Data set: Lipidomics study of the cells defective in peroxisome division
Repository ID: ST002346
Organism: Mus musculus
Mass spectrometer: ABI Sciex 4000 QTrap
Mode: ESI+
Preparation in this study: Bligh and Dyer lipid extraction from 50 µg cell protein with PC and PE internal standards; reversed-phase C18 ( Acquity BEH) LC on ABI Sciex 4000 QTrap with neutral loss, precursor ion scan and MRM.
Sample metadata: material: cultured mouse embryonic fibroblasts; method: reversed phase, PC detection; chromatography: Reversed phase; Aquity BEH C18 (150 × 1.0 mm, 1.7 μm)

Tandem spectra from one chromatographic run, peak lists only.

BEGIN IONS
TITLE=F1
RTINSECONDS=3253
734.6 22
735.6 22
747.0 22
747.7 22
759.4 22
759.8 48
760.5 22
760.9 35
761.1 30
761.4 22
785.6 39
785.8 35
786.1 30
786.3 30
786.7 26
786.9 52
788.0 26
788.4 52
788.8 100
789.1 74
789.7 57
789.9 52
790.2 35
811.9 52
812.2 39
813.1 30
814.2 26
814.4 30
814.6 39
814.8 52
815.1 26
815.5 22
815.9 35
822.8 30
840.6 22
840.8 30
END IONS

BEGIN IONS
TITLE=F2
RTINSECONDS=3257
746.5 26
759.4 21
759.8 32
760.1 42
760.4 21
761.0 21
762.9 37
777.2 21
785.5 32
785.7 63
786.0 26
786.2 32
786.9 37
787.8 26
788.0 21
788.4 68
788.7 84
789.0 100
789.2 58
789.5 47
789.8 53
790.1 32
790.3 26
790.9 21
811.2 21
811.6 42
812.0 42
812.3 53
812.6 26
812.9 32
814.6 58
814.9 47
815.8 37
816.1 32
822.8 37
823.1 32
END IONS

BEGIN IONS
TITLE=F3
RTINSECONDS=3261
734.6 24
759.4 24
759.8 35
760.1 24
760.4 24
760.8 29
761.2 24
785.7 24
786.1 29
787.0 29
787.8 35
788.0 29
788.3 47
788.6 82
788.9 100
789.2 82
789.6 65
790.0 41
790.3 24
811.7 35
811.9 65
812.6 29
812.9 29
814.4 47
814.6 41
815.0 59
815.6 29
815.9 35
816.1 29
822.5 24
822.6 35
823.0 41
825.1 24
840.5 24
840.7 24
841.1 47
END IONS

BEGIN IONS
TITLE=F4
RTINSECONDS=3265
720.8 29
746.7 24
746.9 24
759.8 41
760.6 29
762.8 29
763.1 24
763.3 24
785.7 29
786.0 65
786.4 29
788.4 53
788.6 100
788.9 82
789.1 71
789.4 47
789.7 59
789.9 47
790.3 41
802.4 24
811.7 35
811.7 41
813.9 24
814.1 24
814.4 35
814.7 47
815.1 71
815.4 41
815.8 29
816.1 29
816.5 24
823.1 24
824.9 24
840.2 24
840.9 24
866.5 29
END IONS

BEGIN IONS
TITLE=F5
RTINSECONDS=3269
721.3 18
734.5 18
747.0 24
747.5 18
759.8 24
760.1 18
760.7 18
761.0 18
761.7 18
785.8 24
786.0 29
786.4 24
786.8 53
788.2 24
788.6 65
788.7 100
789.1 82
789.6 41
789.8 41
790.0 41
811.6 35
812.0 35
812.3 35
812.7 41
814.1 29
814.4 24
814.7 76
815.0 53
815.2 41
815.5 41
815.9 24
816.2 29
822.7 24
840.5 29
840.7 24
841.3 24
END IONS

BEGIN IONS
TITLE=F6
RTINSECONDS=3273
735.2 25
759.7 50
760.4 25
760.6 33
760.8 50
761.0 25
762.8 33
763.1 25
773.0 42
786.0 33
786.9 33
788.4 50
788.6 100
788.8 83
789.1 100
789.4 50
790.0 67
798.8 33
803.0 33
811.6 50
812.0 67
812.7 67
813.0 33
814.4 50
814.7 75
814.9 83
815.1 92
815.5 50
815.7 50
815.9 50
816.1 33
824.5 33
824.7 50
825.4 33
840.9 58
867.9 33
END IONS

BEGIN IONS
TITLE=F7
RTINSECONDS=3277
734.8 23
735.6 31
746.1 23
748.2 23
760.0 23
760.5 38
760.9 31
763.1 23
773.2 23
785.3 23
787.8 23
788.3 31
788.6 46
788.8 92
788.9 100
789.4 38
789.7 46
790.3 31
790.5 23
791.2 23
798.6 31
799.7 31
811.5 38
811.7 38
811.9 46
814.3 38
814.5 23
814.8 46
815.2 31
815.5 23
815.8 23
816.0 31
817.0 23
824.9 38
825.1 31
841.0 38
END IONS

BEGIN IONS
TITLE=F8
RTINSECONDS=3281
592.5 33
759.9 33
760.6 25
760.9 42
761.6 25
762.9 33
763.9 33
772.5 25
772.8 33
773.4 25
785.6 25
786.0 25
786.5 25
787.3 25
787.9 25
788.6 100
788.8 92
789.5 42
789.8 58
790.2 33
792.1 25
798.8 50
799.1 67
799.8 33
803.1 50
812.0 42
812.3 33
814.5 33
814.7 58
815.0 33
815.5 33
824.9 33
825.1 33
840.7 50
841.0 42
841.3 33
END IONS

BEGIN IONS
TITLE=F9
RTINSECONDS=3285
733.0 30
737.4 30
746.8 30
749.0 30
760.2 40
760.7 60
762.1 30
772.9 40
773.2 40
776.1 30
786.8 40
787.0 30
788.0 30
788.2 50
788.8 70
789.0 60
789.3 30
789.8 30
790.0 40
798.4 30
798.6 30
798.8 50
799.1 50
799.9 40
803.0 50
803.8 30
811.7 80
812.0 80
813.2 50
814.6 100
814.9 70
815.1 40
816.0 60
816.7 50
822.7 40
824.8 50
END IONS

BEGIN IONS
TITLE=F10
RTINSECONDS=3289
746.7 40
760.8 40
772.5 30
772.8 60
773.0 30
773.6 30
786.8 60
788.7 60
789.0 100
789.3 60
789.7 40
798.5 80
798.7 80
799.0 40
799.7 40
800.0 30
802.5 30
802.7 40
803.1 40
803.8 30
811.6 40
811.8 40
812.0 50
812.2 40
813.0 30
813.3 30
814.5 50
814.8 80
815.3 30
815.6 50
825.1 30
828.9 50
840.9 40
841.1 40
841.3 30
866.8 40
END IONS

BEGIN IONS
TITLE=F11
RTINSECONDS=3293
747.1 44
747.4 33
760.5 33
760.8 33
761.1 33
761.9 33
762.1 33
772.2 33
772.5 56
773.2 44
774.9 33
788.2 33
788.4 56
788.7 78
788.9 89
789.3 100
789.8 33
790.1 44
790.5 44
798.7 78
799.0 78
799.2 67
799.5 33
799.6 44
800.3 33
803.2 33
803.5 33
811.9 33
812.8 44
814.8 33
814.9 89
825.0 44
829.7 56
840.7 44
841.0 44
867.0 44
END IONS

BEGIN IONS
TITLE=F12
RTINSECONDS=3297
732.7 33
746.5 44
746.8 33
747.2 33
749.0 33
760.5 33
770.1 33
772.6 67
772.9 56
773.1 78
773.6 33
774.0 33
774.2 56
785.9 44
788.3 44
788.9 78
789.5 56
789.7 67
798.7 56
798.8 67
799.0 44
799.6 56
802.5 56
802.8 44
811.6 44
812.2 44
814.5 44
815.0 44
825.0 67
825.6 44
829.2 44
840.9 78
841.2 100
841.6 44
841.8 56
842.3 44
END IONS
